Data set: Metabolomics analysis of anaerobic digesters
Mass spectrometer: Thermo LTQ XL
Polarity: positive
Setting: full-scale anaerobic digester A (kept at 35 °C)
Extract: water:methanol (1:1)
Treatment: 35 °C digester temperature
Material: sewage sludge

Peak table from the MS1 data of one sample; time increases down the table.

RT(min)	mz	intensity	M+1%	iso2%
0.84	194.659	1.2e4	-	-
0.85	60.044	3.4e5	-	-
0.85	406.202	1.8e5	-	-
0.85	304.299	1.9e4	-	-
0.87	287.116	5.4e4	-	-
0.87	101.071	2.7e4	-	-
0.87	358.368	2.7e4	-	-
0.87	165.109	2.3e4	-	-
0.87	372.259	1.9e4	-	-
0.87	316.212	1.1e4	-	-
0.88	123.091	1.2e5	-	-
0.88	124.086	2.6e4	-	-
0.88	302.269	2.1e4	-	-
0.88	356.352	1.7e4	-	-
0.90	246.206	1.2e4	-	-
0.91	416.285	1.1e4	-	-
0.91	334.295	1.1e4	-	-
0.93	227.175	4.1e4	-	-
0.93	389.251	8.7e3	-	-
0.94	179.040	8.1e4	-	-
0.94	330.336	2.8e4	-	-
0.94	224.185	8.6e3	-	-
0.96	74.096	9.4e4	-	-
0.96	328.321	1.8e4	-	-
0.97	165.113	1.8e4	-	-
0.99	302.305	2.7e4	22	-
0.99	88.063	1.6e4	-	-
1.02	64.015	2.1e5	-	-
1.02	79.989	1.6e5	-	-
1.02	83.060	5.0e4	-	-
1.02	192.141	8.0e3	-	-
1.03	88.063	2.2e4	-	-
1.03	196.067	1.2e4	-	-
1.03	234.040	1.1e4	-	-
1.03	712.066	1.0e4	-	-
1.03	105.090	9.8e3	-	-
1.06	88.075	1.5e5	-	-
1.06	114.091	2.0e4	-	-
1.11	82.052	9.4e3	-	-
1.14	324.238	1.0e4	-	-
